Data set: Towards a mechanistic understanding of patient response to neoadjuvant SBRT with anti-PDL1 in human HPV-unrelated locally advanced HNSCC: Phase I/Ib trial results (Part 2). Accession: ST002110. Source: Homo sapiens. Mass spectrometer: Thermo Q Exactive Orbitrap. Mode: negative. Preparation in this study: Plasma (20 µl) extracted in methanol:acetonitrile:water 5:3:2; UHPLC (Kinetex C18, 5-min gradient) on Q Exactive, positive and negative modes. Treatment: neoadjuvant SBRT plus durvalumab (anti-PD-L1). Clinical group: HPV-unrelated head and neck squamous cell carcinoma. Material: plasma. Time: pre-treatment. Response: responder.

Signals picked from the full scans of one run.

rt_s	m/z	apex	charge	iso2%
234	306.857	1.4e4	-	-
234	246.939	1.2e4	-	-
234	78.957	1.7e5	-	-
234	111.007	7.5e4	-	-
234	138.889	7.0e4	-	-
234	161.099	3.8e4	-	-
234	290.945	3.3e4	-	-
234	256.846	1.6e4	-	-
234	674.182	1.1e4	-	-
234	149.059	1.1e4	-	-
234	314.857	1.0e4	-	-
234	273.942	8.4e3	-	-
234	308.855	8.2e3	-	-
235	294.993	2.0e4	-	-
235	312.854	1.9e4	-	-
235	345.002	1.3e4	-	-
235	176.894	1.5e4	-	-
235	158.955	1.0e4	-	-
235	201.088	8.8e3	-	-
236	66.016	7.6e4	-	-
236	202.928	1.5e4	-	-
236	155.107	8.3e3	-	-
236	227.041	6.9e3	-	-
236	184.954	4.5e4	-	-
236	176.935	1.8e4	-	-
236	275.879	9.1e3	-	-
236	311.856	8.9e3	-	-
237	632.172	2.3e4	1	-
237	272.883	8.6e4	-	-
237	200.949	2.7e4	-	-
237	147.019	8.6e3	-	-
237	217.853	8.9e4	-	-
237	346.993	5.8e4	-	-
237	244.939	4.7e4	-	-
237	214.859	4.1e4	-	-
237	174.946	3.8e4	-	-
237	234.819	2.4e4	-	-
237	334.797	2.1e4	-	-
237	161.912	1.9e4	-	-
237	184.985	1.8e4	-	-
237	339.796	1.8e4	-	-
237	316.779	1.2e4	-	-
237	199.850	1.2e4	-	-
237	222.124	9.8e3	-	-
238	292.837	2.4e4	-	-
238	218.852	2.3e4	-	-
238	156.959	2.1e4	-	-
238	273.883	2.0e4	-	-
238	103.029	1.1e4	-	-
238	372.808	9.1e3	-	-
238	177.902	8.0e3	-	-
238	112.003	7.7e3	-	-
239	336.795	1.4e4	-	-
239	170.046	8.6e3	-	-
239	98.954	8.2e3	-	-
239	342.798	1.5e4	-	-
239	163.889	7.0e3	-	-
239	96.976	4.5e4	-	-
239	340.796	3.7e4	-	-
239	337.796	2.9e4	-	-
239	338.795	2.8e4	-	-
239	349.005	1.1e4	-	-
241	192.910	6.6e4	-	-
241	66.010	1.8e4	-	-
241	172.070	1.2e4	-	-
241	100.022	1.1e4	-	-
241	344.998	9.4e3	-	-
241	353.010	7.3e3	-	-
241	178.972	1.9e4	-	-
241	197.082	8.1e3	-	-
241	132.945	8.1e3	-	-
242	136.897	3.6e4	-	-
242	426.022	3.2e4	-	-
242	207.105	2.3e4	-	-
242	505.988	2.3e4	-	-
242	118.950	1.7e4	-	-
242	174.886	1.6e4	-	-
242	76.957	1.6e4	-	-
242	176.082	1.5e4	-	-
242	152.082	1.4e4	-	-
242	208.934	1.0e4	-	-
242	134.059	8.5e3	-	-
242	131.035	1.1e5	-	-
242	92.032	6.5e4	-	-
242	196.909	3.4e4	-	-
242	191.093	1.9e4	-	-
242	291.083	1.9e4	-	-
242	216.088	1.8e4	-	-
242	369.982	1.8e4	-	-
242	117.002	1.6e4	-	-
242	210.078	1.5e4	-	-
242	129.044	1.4e4	-	-
242	434.724	1.4e4	-	-
242	119.043	1.4e4	-	-
242	175.071	1.2e4	-	-
242	184.874	1.1e4	-	-
242	123.066	1.1e4	-	-
242	164.065	1.0e4	-	-
242	188.887	9.8e3	-	-
242	160.070	9.1e3	-	-
242	365.003	8.9e3	-	-
243	230.104	1.1e4	-	-
243	442.016	1.0e4	-	-
243	218.963	8.3e3	-	-
243	123.007	7.8e3	-	-
243	196.062	1.0e4	-	-
244	138.909	3.5e4	-	-
244	146.054	1.7e4	-	-
244	80.010	1.5e4	-	-
244	116.078	9.5e3	-	-
244	110.969	7.4e3	-	-
244	181.008	3.0e4	-	-
244	131.060	1.2e4	-	-
244	176.057	1.2e4	-	-
244	108.038	1.0e4	-	-
244	171.076	9.2e3	-	-
244	284.267	8.4e3	-	-
244	246.981	1.3e4	-	-
244	149.071	1.0e4	-	-
244	156.964	9.6e3	-	-
245	99.005	1.3e5	-	-
245	178.902	2.2e4	-	-
245	220.913	1.7e4	-	-
245	155.035	1.4e4	-	-
245	204.088	1.3e4	-	-
245	222.936	1.1e4	-	-
245	151.069	1.0e4	-	-
245	158.054	9.8e3	-	-
245	368.985	9.4e3	-	-
245	166.993	5.2e4	-	-
245	115.005	4.5e4	-	-
245	156.920	4.4e4	-	-
245	93.027	3.6e4	-	-
245	83.031	3.3e4	-	-
245	180.925	2.2e4	-	-
245	182.988	1.1e4	-	-
246	100.984	7.7e4	-	-
246	204.970	3.3e4	-	-
246	232.965	3.1e4	-	-
246	188.938	2.2e4	-	-
246	158.955	1.9e4	-	-
246	194.939	1.6e4	-	-
246	228.931	1.5e4	-	-
246	154.927	1.5e4	-	-
246	198.965	1.4e4	-	-
246	118.968	1.4e4	-	-
246	190.061	1.3e4	-	-
246	152.977	7.5e4	-	-
246	162.959	4.6e4	-	-
246	190.954	4.2e4	-	-
246	116.971	3.6e4	-	-
246	184.949	3.1e4	-	-
246	104.952	2.3e4	-	-
246	238.833	2.3e4	-	-
246	156.954	2.2e4	-	-
246	164.977	1.8e4	-	-
246	131.043	1.7e4	-	-
246	168.077	1.6e4	-	-
246	214.073	1.6e4	-	-
246	122.966	1.5e4	-	-
246	228.088	1.4e4	-	-
246	160.062	1.3e4	-	-
246	190.887	1.2e4	-	-
246	178.962	1.2e4	-	-
246	217.072	1.2e4	-	-
246	156.990	1.2e4	-	-
246	234.982	1.1e4	-	-
246	196.868	1.0e4	-	-
246	164.065	9.1e3	-	-
246	209.003	8.4e3	-	-
247	134.972	1.3e5	-	-
247	149.046	6.2e4	-	-
247	115.029	3.4e4	-	-
247	152.938	2.7e4	-	-
247	135.030	2.2e4	-	-
247	194.988	2.0e4	-	-
247	112.050	1.4e4	-	-
247	167.056	1.3e4	-	-
247	114.055	1.3e4	-	-
247	157.011	1.2e4	-	-
247	92.013	1.2e4	-	-
247	207.088	1.2e4	-	-
247	200.057	9.1e3	-	-
247	150.961	1.7e4	-	-
247	162.077	1.4e4	-	-
247	208.920	1.3e4	-	-
247	101.974	9.2e3	-	-
247	270.942	9.2e3	-	-
247	111.038	8.8e3	-	-
248	128.979	1.2e4	-	-
248	199.062	9.7e3	-	-
248	244.874	8.9e3	-	-
248	121.039	1.0e5	-	-
248	102.955	7.4e4	-	-
248	175.061	6.9e4	-	-
248	166.061	4.9e4	-	-
248	218.949	4.8e4	-	-
248	164.956	4.0e4	-	-
248	213.001	4.0e4	-	-
248	192.926	3.2e4	-	-
248	84.019	2.9e4	-	-
248	206.897	2.6e4	-	-
248	191.056	2.6e4	-	-
248	174.066	2.3e4	-	-
248	151.061	2.2e4	-	-
248	108.044	2.1e4	-	-
248	180.077	2.0e4	-	-
248	128.958	2.0e4	-	-
248	180.972	1.9e4	-	-
248	153.066	1.8e4	-	-
248	219.088	1.4e4	-	-
248	139.061	1.3e4	-	-
248	232.978	1.2e4	-	-
248	96.027	1.2e4	-	-
248	145.097	1.1e4	-	-
248	154.935	1.1e4	-	-
248	142.995	9.4e3	-	-
248	117.019	8.1e3	-	-
248	170.046	7.9e3	-	-
248	163.061	1.2e5	-	-
248	176.983	1.0e5	-	-
248	104.024	7.1e4	-	-
248	160.050	5.1e4	-	-
248	94.028	5.0e4	-	-
248	144.922	3.9e4	-	-
248	187.062	3.4e4	-	-
248	74.960	3.3e4	-	-
248	231.937	3.3e4	-	-
248	190.072	2.9e4	-	-
248	202.073	2.8e4	-	-
248	92.926	2.7e4	-	-
248	193.072	2.7e4	-	-
248	94.040	2.5e4	-	-
248	240.945	2.5e4	-	-
248	69.016	2.2e4	-	-
248	85.039	1.9e4	-	-
248	157.061	1.7e4	-	-
248	188.057	1.7e4	-	-
248	124.058	1.6e4	-	-
248	210.925	1.6e4	-	-
248	172.050	1.5e4	-	-
248	119.034	1.2e4	-	-
248	280.989	1.1e4	-	-
248	126.066	1.0e4	-	-
248	123.007	1.0e4	-	-
248	185.046	1.0e4	-	-
248	156.997	9.9e3	-	-
248	196.072	9.3e3	-	-
248	149.060	8.9e3	-	-
249	94.924	1.9e4	-	-
249	142.948	1.1e4	-	-
249	142.061	1.0e4	-	-
249	184.915	1.4e4	-	-
249	131.081	9.7e3	-	-
250	165.066	7.8e3	-	-
250	169.061	2.5e4	-	-
250	189.041	1.1e4	-	-
250	155.946	9.8e3	-	-
250	152.034	8.6e3	-	-
250	136.990	8.3e3	-	-
250	209.067	7.8e3	-	-
250	188.093	7.3e3	-	-
251	132.922	5.0e4	-	-
251	179.056	3.2e4	-	-
251	254.961	2.0e4	-	-
251	96.044	1.9e4	-	-
251	158.035	1.3e4	-	-
251	194.056	1.2e4	-	-
251	164.963	1.2e4	-	-
251	181.072	1.1e4	-	-
251	122.974	1.0e4	-	-
251	122.043	7.8e3	-	-
251	66.010	7.7e3	-	-
251	98.034	8.2e4	-	-
251	164.045	6.2e4	-	-
251	151.050	3.8e4	-	-
251	173.956	2.9e4	-	-
251	84.021	2.3e4	-	-
251	176.046	1.9e4	-	-
251	141.984	1.4e4	-	-
251	136.039	1.3e4	-	-
251	163.966	1.1e4	-	-
251	218.068	9.9e3	-	-
251	171.076	9.2e3	-	-
252	218.963	1.1e4	-	-
252	167.045	1.1e4	-	-
252	221.067	8.4e3	-	-
252	137.045	2.4e4	-	-
252	203.056	1.4e4	-	-
252	108.027	1.0e4	-	-
252	126.038	8.2e3	-	-
252	130.086	7.6e3	-	-
252	170.081	5.8e3	-	-
253	134.046	6.8e3	-	-
253	153.041	9.1e3	-	-
253	99.055	7.5e3	-	-
254	154.050	7.4e3	-	-
254	111.044	5.5e3	-	-
255	155.946	6.9e3	-	-
255	256.865	6.7e3	-	-
255	163.050	5.6e3	-	-
256	344.998	8.5e3	-	-
256	338.988	8.1e3	-	-
256	156.997	7.5e3	-	-
256	110.969	6.8e3	-	-
257	119.034	6.6e3	-	-
257	150.001	6.1e3	-	-
257	97.028	7.3e3	-	-
257	125.927	6.0e3	-	-
258	299.958	5.7e3	-	-
258	156.943	5.2e3	-	-
258	169.122	6.8e3	-	-
258	164.888	6.5e3	-	-
258	138.055	5.8e3	-	-
259	159.040	6.4e3	-	-
259	159.939	5.2e3	-	-
259	266.834	5.1e3	-	-
260	96.976	2.9e4	-	-
260	239.077	6.8e3	-	-
260	94.011	6.2e3	-	-
260	133.922	6.1e3	-	-
260	174.860	6.0e3	-	-
260	142.061	5.7e3	-	-
260	187.888	5.6e3	-	-
261	129.017	8.4e3	-	-
261	136.897	1.5e4	-	-
261	184.954	4.1e3	-	-
262	178.972	4.6e3	-	-
262	131.035	2.8e4	-	-
262	131.045	1.2e4	-	-
262	148.014	8.6e3	-	-
262	177.859	6.9e3	-	-
262	100.014	6.3e3	-	-
262	200.858	6.0e3	-	-
262	110.071	5.9e3	-	-
262	93.000	5.3e3	-	-
262	75.027	4.6e3	-	-
263	116.042	6.6e3	-	-
263	196.868	3.9e3	-	-
264	130.956	5.8e3	-	-
264	142.995	4.1e3	-	-
264	168.077	5.4e3	-	-
264	119.043	4.6e3	-	-
264	93.020	4.2e3	-	-
264	112.026	5.3e3	-	-
265	129.018	9.9e3	-	-
266	106.048	4.7e3	-	-
266	377.005	5.4e3	-	-
266	100.924	4.7e3	-	-
267	344.005	5.3e3	-	-
267	402.994	5.1e3	-	-
268	115.001	7.4e3	-	-
268	107.037	6.1e3	-	-
268	128.009	5.7e3	-	-
268	116.070	5.4e3	-	-
268	167.070	5.2e3	-	-
268	154.935	4.9e3	-	-
268	178.858	8.2e3	-	-
268	170.081	5.9e3	-	-
268	202.072	4.9e3	-	-
268	134.023	4.8e3	-	-
268	121.014	4.5e3	-	-
268	163.025	4.2e3	-	-
269	79.016	6.9e3	-	-
269	106.003	6.6e3	-	-
269	117.019	6.5e3	-	-
269	294.831	4.5e3	-	-
269	146.965	4.1e3	-	-
271	76.011	5.8e3	-	-
272	198.953	1.5e4	-	-
272	129.018	9.5e3	-	-
272	110.974	7.8e3	-	-
272	212.849	7.6e3	-	-
272	184.915	5.7e3	-	-
272	124.058	5.6e3	-	-
272	234.975	5.2e3	-	-
272	256.865	5.2e3	-	-
272	163.966	6.5e3	-	-
272	118.950	5.4e3	-	-
272	170.081	4.6e3	-	-
273	203.092	6.7e3	-	-
273	169.122	6.5e3	-	-
273	239.077	6.5e3	-	-
273	173.008	5.3e3	-	-
273	93.000	5.0e3	-	-
273	164.082	5.0e3	-	-
273	115.002	1.1e4	-	-
273	242.825	6.6e3	-	-
273	130.086	6.5e3	-	-
273	174.860	6.5e3	-	-
273	183.066	6.4e3	-	-
273	105.029	6.1e3	-	-
273	175.071	6.0e3	-	-
273	100.014	5.9e3	-	-
273	306.960	5.7e3	-	-
273	154.013	5.6e3	-	-
273	153.041	5.6e3	-	-
273	150.001	5.4e3	-	-
273	138.055	5.2e3	-	-
273	93.020	5.1e3	-	-
